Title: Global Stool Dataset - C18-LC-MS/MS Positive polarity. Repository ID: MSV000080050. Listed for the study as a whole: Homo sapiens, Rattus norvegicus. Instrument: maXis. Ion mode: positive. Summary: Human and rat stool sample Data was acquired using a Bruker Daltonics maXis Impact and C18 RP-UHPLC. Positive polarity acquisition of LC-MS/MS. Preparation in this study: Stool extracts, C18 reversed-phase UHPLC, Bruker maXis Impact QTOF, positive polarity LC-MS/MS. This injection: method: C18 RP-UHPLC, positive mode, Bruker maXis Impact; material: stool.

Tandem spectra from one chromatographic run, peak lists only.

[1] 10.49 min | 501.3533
501.3537 (100), 286.7404 (14), 317.1929 (13), 267.0952 (13), 177.9489 (13), 440.1808 (13), 336.1057 (12), 398.2495 (12), 399.8099 (12), 180.9578 (11), 279.1373 (11), 373.2243 (11), 375.2007 (11), 165.0884 (11), 151.9595 (11), 409.1689 (11), 327.0462 (11), 464.2642 (11), 175.0861 (10), 182.9661 (10), 177.0035 (10), 209.0872 (10), 465.2798 (10), 164.1473 (10), 243.0663 (10), 291.1023 (10), 157.1053 (10), 187.1547 (10), 107.0868 (10), 136.0737 (10), 150.1005 (10), 275.2026 (10), 261.1480 (9), 137.1308 (9), 153.1601 (9), 327.1721 (9)

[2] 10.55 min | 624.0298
622.0292 (100), 540.0062 (14), 477.9918 (6), 558.0172 (5), 475.9919 (4), 415.9714 (4), 393.9736 (4), 455.9877 (3), 351.9543 (3), 289.9376 (3), 413.9689 (3), 541.0038 (2), 331.9553 (2)

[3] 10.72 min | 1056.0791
678.3639 (100), 454.2112 (79), 496.2563 (75), 791.4454 (60), 472.2215 (58), 272.1063 (56), 587.3199 (49), 923.5392 (44), 922.5471 (40), 403.1947 (38), 275.1385 (36), 516.2850 (36), 610.3311 (36), 169.0941 (32), 404.2000 (31), 680.3759 (30), 385.1890 (30), 974.5161 (28), 679.3665 (26), 567.2934 (25), 698.3875 (25), 699.3737 (25), 455.2107 (24), 497.2684 (23), 973.5009 (23), 329.1832 (23), 386.1944 (23), 225.1590 (22), 458.2505 (22), 274.1190 (21), 792.4460 (21), 242.1484 (20), 273.1082 (20), 357.1597 (20), 585.3148 (20), 244.1120 (20)

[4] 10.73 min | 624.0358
622.0297 (100), 540.0049 (20), 477.9896 (8), 165.0910 (5), 558.0161 (4), 327.2280 (4), 624.0305 (4), 413.9734 (4), 455.9878 (4), 393.9705 (4), 415.9721 (4), 475.9931 (4), 353.9596 (3), 331.9539 (2), 351.9583 (2)

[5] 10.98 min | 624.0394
622.0298 (100), 540.0060 (16), 558.0134 (10), 477.9903 (9), 393.9720 (5), 331.9523 (4), 165.0910 (4), 455.9883 (4), 475.9940 (3), 624.0350 (3), 415.9718 (3), 413.9790 (2), 287.9492 (2)

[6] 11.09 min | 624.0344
622.0297 (100), 540.0042 (18), 477.9905 (9), 558.0177 (5), 624.0345 (4), 475.9918 (4), 455.9880 (3), 393.9708 (3), 415.9696 (2), 329.9547 (2), 269.9400 (2), 413.9780 (2)

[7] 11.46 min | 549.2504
549.2479 (100), 521.2508 (35), 493.2675 (21), 329.1926 (18), 421.1164 (17), 546.3990 (17), 522.2578 (16), 523.2680 (16), 461.1999 (14), 117.0762 (14), 421.2551 (14), 501.2814 (14), 222.0587 (14), 451.3573 (13), 190.1390 (13), 175.1521 (13), 270.9459 (13), 221.1651 (13), 321.2369 (13), 375.2281 (12), 255.0871 (12), 418.2090 (12), 471.3801 (12), 259.1701 (12), 265.2114 (12), 341.2788 (12), 377.2987 (12), 392.2747 (12), 519.1506 (11), 520.6237 (11), 128.0433 (11), 135.0463 (11), 226.9012 (11), 412.3036 (11), 394.0918 (11), 401.2664 (11)

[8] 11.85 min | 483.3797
483.3846 (100), 481.3608 (16), 144.0837 (14), 481.2574 (13), 108.0187 (13), 446.0894 (13), 349.2753 (12), 268.1687 (12), 136.0507 (12), 310.1175 (12), 309.1661 (12), 193.1549 (12), 203.0016 (11), 219.1390 (11), 291.1400 (11), 213.0409 (11), 266.1284 (11), 385.1774 (11), 205.0317 (11), 245.1443 (11), 282.1146 (11), 177.0461 (11), 269.2309 (10), 340.2771 (10), 389.3434 (10), 124.8964 (10), 276.1436 (10), 356.2004 (10), 100.0780 (10), 240.1006 (10), 241.9151 (10), 365.1509 (10), 196.0665 (10), 210.0455 (10), 215.0592 (10), 347.2277 (10)

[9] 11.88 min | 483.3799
483.3797 (100), 481.3707 (23), 453.3751 (20), 121.0978 (20), 201.0948 (15), 454.3776 (13), 327.2267 (13), 337.2137 (12), 236.0096 (12), 265.8822 (12), 199.0309 (12), 478.9241 (11), 155.0110 (11), 259.9229 (11), 380.1771 (11), 292.1688 (10), 296.1678 (10), 319.1964 (10), 253.1165 (10), 421.0964 (10), 220.1378 (10), 298.1141 (10), 313.0616 (10), 140.0891 (10), 146.9926 (10), 167.0871 (10), 337.2700 (10), 427.2371 (10), 448.7470 (10), 185.0238 (9), 328.2091 (9), 141.0624 (9), 147.1131 (9), 163.0493 (9), 481.3152 (9), 175.9793 (9)

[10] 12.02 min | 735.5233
735.5193 (100), 339.1962 (17), 328.8248 (17), 433.2771 (16), 308.1079 (14), 384.9043 (14), 221.1355 (14), 205.1255 (13), 329.2467 (13), 270.1971 (13), 166.0888 (13), 666.6459 (13), 133.0850 (12), 158.0998 (12), 297.1399 (12), 433.2398 (12), 552.5383 (12), 308.0848 (12), 141.1048 (12), 210.1062 (12), 201.1592 (12), 148.0838 (11), 232.1319 (11), 241.0317 (11), 261.1194 (11), 405.3178 (11), 565.1220 (11), 165.0886 (11), 167.1433 (11), 200.0078 (11), 327.0682 (11), 412.6988 (11), 463.2973 (11), 119.0871 (11), 179.0352 (11), 337.2710 (11)

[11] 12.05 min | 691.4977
691.4960 (100), 215.1465 (7), 177.1155 (7), 394.2298 (7), 289.2639 (7), 140.0668 (7), 317.1508 (7), 390.0927 (6), 409.0604 (6), 473.3414 (6), 159.1211 (6), 361.2678 (6), 109.0271 (6), 305.8997 (6), 144.0741 (6), 158.9582 (6), 489.1304 (6), 171.0202 (6), 257.2695 (6), 367.7916 (6), 267.0695 (6), 393.0112 (6), 498.2728 (6), 546.0487 (6), 628.4800 (6), 689.1476 (6), 137.1309 (5), 331.1682 (5), 393.2003 (5), 560.7358 (5), 659.4038 (5), 157.0368 (5), 159.0334 (5), 251.0522 (5), 290.0962 (5), 404.3262 (5)

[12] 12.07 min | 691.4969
691.4966 (100), 165.0860 (20), 142.9406 (13), 561.4044 (13), 147.0647 (12), 184.0716 (12), 376.3262 (11), 282.9531 (11), 485.3607 (10), 234.9844 (10), 207.1692 (10), 394.2219 (10), 512.3161 (10), 205.1084 (10), 266.9850 (10), 335.1589 (10), 368.2949 (10), 213.0437 (10), 315.9660 (10), 577.1498 (10), 615.4375 (9), 178.1149 (9), 201.1620 (9), 215.1815 (9), 302.0699 (9), 376.8393 (9), 171.0358 (9), 558.3707 (9), 173.1009 (9), 393.2358 (9), 337.0980 (9), 373.2372 (9), 380.2309 (9), 381.2627 (9), 567.0798 (9), 642.5154 (9)

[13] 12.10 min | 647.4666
647.4670 (100), 255.1600 (11), 351.2520 (11), 340.2879 (11), 645.4548 (11), 313.2159 (9), 335.1211 (9), 625.3841 (9), 173.0826 (9), 345.2782 (8), 135.1156 (7), 177.1121 (7), 306.8635 (7), 319.1965 (7), 321.2347 (7), 215.0998 (7), 329.1925 (7), 198.0587 (7), 407.1850 (7), 187.1304 (7), 568.4438 (7), 175.0205 (7), 133.0887 (6), 252.2598 (6), 574.6454 (6), 313.0576 (6), 408.2526 (6), 418.6967 (6), 584.0083 (6), 163.9998 (6), 578.0001 (6), 192.1037 (6), 313.1315 (6), 374.2352 (6), 394.2060 (6), 498.7476 (6)

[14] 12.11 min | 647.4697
647.4688 (100), 331.2805 (12), 423.1176 (11), 188.1079 (10), 234.9845 (10), 208.1085 (9), 372.2999 (9), 584.0470 (9), 221.1385 (9), 156.0247 (8), 232.1199 (8), 627.3843 (8), 634.9249 (8), 310.2890 (8), 329.2756 (8), 219.1801 (8), 396.2968 (8), 347.2573 (8), 140.9939 (8), 279.1476 (8), 525.2875 (8), 327.2346 (7), 461.2843 (7), 271.0604 (7), 401.3382 (7), 469.3669 (7), 283.2910 (7), 302.8654 (7), 610.3679 (7), 299.2646 (7), 504.3123 (7), 552.1320 (7), 575.6706 (7), 229.0622 (7), 262.2513 (7), 155.0084 (7)

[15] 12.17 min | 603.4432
603.4466 (100), 327.2237 (18), 133.1197 (14), 121.0976 (14), 463.1132 (12), 100.0482 (11), 171.1060 (11), 343.2095 (11), 197.1255 (11), 299.1098 (11), 141.0221 (10), 206.0375 (10), 301.1726 (10), 486.2332 (10), 566.2565 (10), 167.1098 (10), 321.2419 (10), 455.2121 (10), 528.4355 (10), 325.1943 (10), 353.0858 (10), 140.0756 (10), 203.0327 (10), 209.1290 (10), 235.1672 (10), 270.1023 (10), 301.1464 (10), 313.2054 (10), 199.1457 (9), 354.0613 (9), 389.3667 (9), 555.3030 (9), 291.0958 (9), 134.9978 (9), 290.2045 (9), 323.2186 (9)

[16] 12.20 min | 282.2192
134.0964 (100), 282.2202 (87), 210.1264 (14), 211.1351 (11), 210.8802 (10), 135.0977 (9), 225.1527 (8), 150.0231 (7), 149.0239 (7), 134.1225 (7), 194.0092 (7), 106.0657 (7), 189.1670 (6), 200.1988 (6), 121.1063 (6), 111.8806 (6), 228.8934 (6), 107.0879 (6), 153.0740 (5), 183.1083 (5), 186.0930 (5), 152.0257 (5), 212.1375 (5), 213.8874 (5), 105.0724 (5), 217.0105 (5), 117.0739 (5), 168.0881 (5), 169.0975 (5), 157.8897 (5), 235.8778 (5), 241.9612 (5), 111.0789 (5), 163.1099 (5), 213.1743 (5), 108.0888 (5)

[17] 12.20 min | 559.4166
559.4169 (100), 335.2515 (13), 411.3306 (13), 393.7244 (12), 149.1498 (12), 221.0042 (12), 151.1080 (11), 344.8792 (11), 313.2263 (11), 130.1027 (10), 499.2268 (10), 387.0869 (10), 499.1824 (10), 201.0970 (10), 269.1066 (10), 321.0492 (10), 375.3240 (10), 245.2218 (10), 246.0816 (10), 283.2706 (10), 557.4043 (10), 230.9339 (9), 234.1439 (9), 135.0785 (9), 145.1041 (9), 235.1823 (9), 321.2238 (9), 327.2305 (9), 359.0832 (9), 278.9082 (9), 367.2654 (9), 205.1168 (9), 229.9955 (9), 261.2058 (9), 303.1833 (9), 514.4505 (9)

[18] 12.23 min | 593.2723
593.2755 (100), 533.2547 (22), 534.2573 (17), 460.2248 (15), 505.2151 (14), 532.3492 (8), 157.1239 (8), 591.2582 (7), 489.1301 (7), 549.1975 (7), 281.2003 (7), 209.1563 (7), 461.2359 (7), 534.3553 (7), 342.2339 (7), 590.3613 (7), 323.2149 (6), 344.1653 (6), 178.9846 (6), 442.3561 (6), 185.1314 (6), 325.2299 (6), 503.2376 (6), 561.3099 (6), 565.2728 (6), 151.0740 (6), 519.2079 (6), 255.9543 (6), 287.1174 (6), 473.2253 (6), 482.3354 (6), 557.4971 (6), 237.0914 (6), 332.8631 (6), 355.2104 (6), 431.1691 (6)

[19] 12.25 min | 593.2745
593.2772 (100), 533.2579 (39), 531.2441 (28), 591.2457 (28), 551.3475 (18), 105.0744 (15), 521.2542 (15), 257.1102 (14), 516.7936 (14), 200.0612 (13), 493.7087 (13), 289.2572 (13), 207.0546 (13), 108.9233 (13), 217.1982 (12), 335.2542 (12), 344.8426 (12), 534.2589 (12), 101.0208 (12), 135.1202 (12), 315.1821 (12), 591.3785 (12), 351.2414 (12), 405.3461 (12), 433.2315 (12), 117.0955 (11), 225.9411 (11), 337.1747 (11), 402.3342 (11), 591.1697 (11), 418.3431 (11), 136.1179 (11), 248.0847 (11), 290.9636 (11), 367.1400 (11), 533.3389 (11)

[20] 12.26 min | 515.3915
515.3901 (100), 175.1468 (13), 293.1512 (11), 336.2446 (11), 513.4506 (11), 200.9253 (11), 461.2543 (10), 343.7582 (10), 173.1247 (10), 321.2134 (10), 133.1014 (10), 189.1316 (10), 391.1417 (10), 513.0228 (10), 301.1397 (10), 333.2188 (10), 289.1389 (9), 332.2585 (9), 135.9742 (9), 301.9493 (9), 400.2278 (9), 134.0525 (9), 143.0857 (9), 252.8316 (9), 382.7429 (9), 127.9803 (9), 148.9364 (8), 308.1812 (8), 359.2719 (8), 428.8117 (8), 419.1200 (8), 143.9382 (8), 167.0713 (8), 443.2934 (8), 513.3655 (8), 195.1102 (8)

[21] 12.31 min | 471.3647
471.3663 (100), 187.0353 (18), 434.3120 (14), 363.1682 (11), 107.0910 (9), 234.0073 (9), 170.0079 (8), 162.9679 (8), 192.0734 (8), 211.0985 (8), 127.0331 (8), 188.1787 (8), 140.0680 (8), 155.0133 (7), 427.6558 (7), 287.1750 (7), 369.0812 (7), 294.1970 (7), 299.1855 (7), 402.9285 (7), 97.0626 (7), 387.1185 (7), 195.0713 (7), 338.2303 (7), 163.1481 (7), 177.1597 (7), 219.0741 (7), 219.9694 (7), 251.0442 (7), 289.9438 (7), 319.2001 (7), 111.1188 (7), 145.0492 (7), 184.8857 (7), 188.0365 (7), 261.1161 (6)

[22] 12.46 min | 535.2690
535.2701 (100), 507.2760 (12), 447.2168 (11), 508.2755 (8), 435.2527 (6), 509.2691 (5), 448.2303 (5), 436.2545 (4), 434.2463 (4), 463.2869 (4), 151.1481 (4), 462.2363 (4), 251.0460 (3), 395.0827 (3), 255.9260 (3), 397.0818 (3), 183.0686 (3), 353.0257 (3), 129.8446 (3), 137.1426 (3), 461.2297 (3), 189.0114 (3), 164.1629 (2), 223.0641 (2), 485.3705 (2), 506.2309 (2), 135.8723 (2), 166.9096 (2), 220.9583 (2), 327.2805 (2), 193.1633 (2), 119.0872 (2), 185.0453 (2), 343.0178 (2), 180.0528 (2), 316.9633 (2)

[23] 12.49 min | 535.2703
535.2704 (100), 507.2714 (16), 506.2334 (6), 533.3843 (5), 435.2502 (4), 462.2367 (4), 447.2118 (4), 448.2231 (4), 508.2793 (4), 433.1964 (3), 434.2488 (3), 447.8083 (3), 533.2596 (3), 461.2339 (3), 175.1454 (3), 436.2546 (3), 463.1948 (3), 131.0878 (3), 520.2442 (3), 505.0940 (3), 314.0752 (3), 142.9360 (3), 135.1146 (3), 255.9356 (2), 464.2869 (2), 265.2115 (2), 492.2680 (2), 524.3497 (2), 292.1891 (2), 435.9668 (2), 406.2173 (2), 110.0591 (2), 133.0992 (2), 205.1513 (2), 225.0547 (2), 238.9327 (2)

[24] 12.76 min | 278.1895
149.0231 (100), 278.1873 (31), 249.1470 (17), 121.0248 (17), 234.1254 (16), 150.0276 (11), 161.1309 (10), 146.9900 (10), 248.1398 (10), 133.1129 (9), 167.9924 (9), 259.0003 (9), 144.1032 (9), 149.0699 (9), 207.0941 (9), 263.1752 (9), 200.1487 (8), 151.0258 (8), 175.0811 (8), 222.1565 (8), 125.0626 (8), 266.0656 (8), 132.0395 (7), 205.1008 (7), 225.1231 (7), 165.0576 (7), 206.0918 (7), 214.1738 (7), 219.1065 (7), 233.1172 (7), 186.1338 (7), 203.1265 (7), 248.0816 (7), 178.0783 (7), 217.1074 (7), 220.1906 (7)

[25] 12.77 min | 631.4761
631.4742 (100), 351.2497 (21), 629.4621 (17), 478.2061 (14), 131.0842 (12), 164.1501 (12), 352.1565 (12), 455.3437 (11), 109.1143 (11), 95.0849 (11), 401.9595 (11), 215.1786 (11), 241.7232 (11), 266.2580 (11), 353.2316 (11), 174.0227 (11), 240.8897 (11), 325.2374 (11), 327.2282 (11), 213.1047 (10), 327.8667 (10), 176.1110 (10), 352.9589 (10), 406.3152 (10), 159.1136 (10), 349.2529 (10), 367.7344 (10), 253.9233 (10), 295.0432 (10), 313.0402 (10), 185.8844 (10), 287.0909 (10), 255.1633 (10), 381.9889 (10), 219.1772 (9), 629.4032 (9)

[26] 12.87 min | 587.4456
299.1401 (100), 587.4428 (61), 301.1480 (21), 300.1433 (21), 271.1468 (12), 413.4504 (10), 185.1346 (9), 81.0123 (9), 183.1224 (9), 155.0134 (9), 164.9227 (9), 299.1997 (9), 443.9886 (9), 194.0123 (9), 210.9946 (9), 131.0364 (8), 174.1382 (8), 585.4072 (8), 343.1543 (8), 366.9803 (8), 396.6966 (7), 262.1387 (7), 517.3046 (7), 167.0868 (7), 237.0246 (7), 343.2242 (7), 407.9959 (7), 495.3799 (7), 525.2421 (7), 214.7940 (7), 109.0977 (7), 139.1495 (7), 175.1469 (7), 285.1215 (7), 307.0692 (7), 139.1143 (6)

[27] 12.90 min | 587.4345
299.1381 (100), 300.1414 (27), 587.4305 (16), 287.1356 (7), 301.1468 (6), 286.1388 (4), 253.1361 (3), 210.1207 (3), 239.1209 (3), 284.1094 (3), 197.1331 (3), 119.0828 (3), 155.1048 (3), 217.1192 (3), 225.1005 (3), 549.2588 (3), 558.0160 (3), 280.2381 (2), 490.2392 (2), 174.1382 (2), 205.1029 (2), 210.0816 (2), 577.1120 (2), 240.1222 (2), 511.2912 (2), 255.1107 (2), 226.0986 (2), 283.1038 (2), 334.2419 (2), 107.0849 (2), 227.1169 (2), 199.9067 (2), 245.1537 (2), 242.1224 (2), 267.1086 (2), 416.2967 (2)

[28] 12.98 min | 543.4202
543.4175 (100), 541.3987 (14), 188.8366 (12), 505.4559 (11), 121.0999 (10), 187.0028 (10), 137.0914 (9), 157.0170 (9), 219.1773 (9), 277.1024 (9), 221.9641 (9), 117.0698 (9), 375.1783 (9), 540.5587 (9), 257.1964 (8), 225.0338 (8), 237.1070 (8), 434.8054 (8), 348.2101 (8), 364.0010 (8), 272.0203 (8), 280.9673 (8), 289.1627 (8), 513.4554 (8), 187.0245 (8), 278.1390 (8), 285.1107 (8), 315.1611 (8), 407.3120 (8), 370.9554 (7), 393.2361 (7), 188.9978 (7), 423.0891 (7), 105.0684 (7), 107.0890 (7), 124.0732 (7)

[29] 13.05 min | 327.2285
327.2296 (100), 215.8860 (17), 115.9621 (15), 177.1651 (12), 233.9017 (12), 284.2956 (12), 187.0816 (12), 158.9930 (11), 160.0755 (11), 116.1060 (11), 217.8805 (11), 158.9658 (11), 162.0947 (11), 325.2122 (11), 181.1801 (11), 285.2785 (10), 97.9496 (10), 102.0724 (10), 178.1030 (10), 263.0503 (10), 283.1974 (10), 149.1412 (9), 210.9080 (9), 230.1345 (9), 211.8877 (9), 174.9838 (9), 140.0961 (9), 191.1380 (9), 255.2078 (9), 107.0602 (8), 141.0033 (8), 189.0005 (8), 282.2816 (8), 261.8963 (8), 220.8746 (8), 237.1162 (8)

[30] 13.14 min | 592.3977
416.3661 (100), 151.0744 (64), 417.3636 (42), 589.4416 (30), 590.4539 (17), 150.0659 (16), 152.0781 (14), 217.0860 (14), 151.1106 (11), 151.1497 (11), 48.0183 (11), 482.4361 (11), 351.3586 (10), 482.3728 (10), 147.1178 (10), 301.2201 (10), 403.3571 (10), 464.2175 (10), 492.1994 (10), 289.1050 (10), 554.3152 (10), 123.0795 (9), 252.2662 (9), 571.4336 (9), 124.0842 (9), 131.0295 (9), 404.3502 (9), 537.9734 (9), 301.1554 (9), 553.3563 (9), 177.0886 (9), 589.3816 (9), 464.3760 (9), 111.0832 (9), 145.0684 (9), 287.0437 (8)

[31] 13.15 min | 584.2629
299.1391 (100), 286.1307 (24), 300.1418 (19), 301.1512 (6), 297.1225 (5), 584.2608 (5), 287.1344 (4), 227.1172 (4), 269.1052 (3), 271.1066 (2)

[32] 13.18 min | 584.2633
299.1389 (100), 286.1304 (22), 300.1413 (21), 301.1512 (7), 297.1226 (6), 287.1339 (5), 271.1073 (4), 227.1175 (4), 271.1432 (4), 584.2599 (3), 269.1045 (3), 288.1450 (2), 211.0876 (2), 298.1289 (2)

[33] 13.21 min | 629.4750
629.4749 (100), 331.0996 (23), 343.2225 (21), 223.0607 (14), 236.1335 (13), 611.4687 (13), 627.4542 (13), 343.1014 (11), 235.1239 (10), 124.9936 (10), 193.1216 (10), 151.0762 (9), 159.1135 (9), 293.1836 (9), 205.1652 (9), 279.1566 (9), 258.8947 (9), 209.0097 (9), 283.1682 (9), 472.4203 (9), 269.1653 (8), 327.2319 (8), 336.2273 (8), 488.2907 (8), 345.1857 (8), 147.0670 (8), 175.1309 (8), 269.0414 (8), 300.1384 (8), 486.2939 (8), 608.4301 (8), 134.0156 (8), 278.2215 (8), 503.3391 (8), 209.1157 (7), 285.1103 (7)

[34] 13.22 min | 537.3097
537.3080 (100), 535.3257 (21), 430.2656 (16), 493.3389 (15), 373.0631 (13), 535.4072 (13), 281.9507 (12), 146.1005 (12), 206.0887 (11), 224.1071 (11), 395.0824 (11), 221.1146 (11), 192.1422 (10), 254.7377 (10), 96.0780 (10), 209.1246 (10), 349.1895 (10), 401.0471 (10), 309.8022 (10), 477.4453 (10), 245.9167 (10), 259.2083 (10), 298.1547 (10), 245.9975 (9), 176.9826 (9), 255.9291 (9), 481.3754 (9), 177.0060 (9), 184.8856 (9), 421.0467 (9), 494.3147 (9), 95.0888 (9), 139.0766 (9), 161.1055 (9), 211.1561 (9), 271.9674 (9)

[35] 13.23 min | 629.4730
629.4763 (100), 299.1379 (35), 331.1023 (32), 627.4625 (27), 299.1981 (20), 332.2349 (16), 343.0948 (15), 355.0793 (15), 351.2492 (14), 317.2027 (14), 108.9212 (13), 319.2161 (13), 166.0911 (12), 235.1428 (12), 250.1567 (12), 190.1279 (12), 301.1439 (12), 334.2391 (12), 105.0682 (11), 272.1610 (11), 626.1000 (11), 411.2623 (11), 319.3243 (11), 344.1288 (11), 234.1288 (11), 197.1059 (11), 345.1252 (11), 359.0307 (10), 382.2529 (10), 609.4333 (10), 627.3563 (10), 611.4646 (10), 626.3786 (10), 321.1990 (10), 429.4745 (10), 166.0502 (10)

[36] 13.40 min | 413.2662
413.2683 (100), 301.1403 (74), 189.0135 (24), 411.3086 (15), 319.1541 (13), 172.0068 (13), 171.0058 (11), 323.1687 (11), 302.1382 (11), 410.4731 (11), 287.1650 (10), 367.3877 (9), 116.0525 (9), 223.0551 (9), 208.0770 (8), 372.1465 (8), 387.1812 (8), 202.2207 (8), 292.3589 (8), 109.0977 (8), 370.2049 (8), 285.2281 (8), 161.0073 (8), 192.0239 (8), 190.0200 (8), 236.0766 (8), 279.8654 (8), 124.0731 (7), 151.1057 (7), 301.2414 (7), 411.4893 (7), 270.9917 (7), 334.1230 (7), 253.1257 (7), 279.1044 (7), 190.9978 (7)

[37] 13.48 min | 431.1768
431.1774 (100), 429.3045 (11), 191.1120 (11), 416.1520 (9), 401.1272 (8), 406.8203 (7), 414.1903 (7), 335.0975 (7), 277.9103 (7), 415.1475 (7), 145.0972 (6), 229.1585 (6), 221.1208 (6), 95.0831 (6), 198.2352 (6), 209.1220 (6), 319.1577 (6), 301.2141 (6), 159.1162 (5), 203.1121 (5), 314.3253 (5), 345.3708 (5), 101.0708 (5), 128.0568 (5), 133.0946 (5), 174.0883 (5), 309.1731 (5), 165.0835 (5), 173.0147 (5), 316.1393 (5), 339.1597 (5), 387.1835 (5), 197.1284 (5), 373.2331 (5), 429.3389 (5), 164.0788 (5)

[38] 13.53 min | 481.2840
481.2833 (100), 296.9755 (9), 191.1408 (8), 146.0445 (8), 211.0928 (8), 184.9182 (8), 435.2780 (8), 205.1142 (7), 212.0874 (7), 343.2168 (7), 453.2382 (7), 479.5025 (7), 445.3634 (7), 478.2802 (7), 328.2520 (7), 173.1064 (7), 261.1323 (7), 322.1797 (7), 175.1153 (7), 220.9731 (6), 364.2816 (6), 426.1405 (6), 107.9733 (6), 199.0813 (6), 436.7805 (6), 178.8891 (6), 301.1486 (6), 474.9127 (6), 242.1966 (6), 253.1226 (6), 345.1750 (6), 125.9980 (6), 275.1107 (6), 160.9745 (6), 235.0881 (6), 257.3015 (6)

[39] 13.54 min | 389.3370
149.0233 (100), 389.3391 (19), 150.0246 (19), 143.0715 (9), 347.2647 (8), 239.1376 (8), 129.0532 (8), 130.0734 (7), 109.0936 (7), 221.9285 (7), 342.1093 (7), 123.0369 (7), 148.9535 (7), 167.0309 (7), 150.0447 (7), 245.2221 (7), 152.0651 (7), 252.2253 (7), 127.9736 (6), 208.9065 (6), 225.1083 (6), 254.0881 (6), 163.1533 (6), 284.2588 (6), 184.8939 (6), 246.1069 (6), 197.0196 (6), 264.0894 (6), 265.1241 (6), 229.1284 (5), 343.1579 (5), 313.1845 (5), 327.2336 (5), 233.8979 (5), 387.1963 (5), 273.1623 (5)

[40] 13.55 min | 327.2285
327.2287 (100), 261.8889 (14), 215.8897 (11), 124.0866 (11), 220.8682 (10), 239.8802 (10), 244.9418 (8), 284.2853 (8), 202.8571 (8), 135.0786 (8), 182.0629 (8), 262.0226 (7), 245.8947 (7), 281.1637 (7), 107.0827 (7), 135.1132 (7), 271.1781 (7), 116.1081 (7), 186.9781 (7), 212.8794 (7), 310.8388 (6), 161.1258 (6), 186.1338 (6), 216.8838 (6), 228.9297 (6), 266.1690 (6), 285.2937 (6), 230.8901 (6), 203.9088 (6), 248.2443 (6), 299.2095 (6), 149.0286 (6), 156.9770 (6), 164.9889 (6), 187.2255 (6), 193.1299 (6)
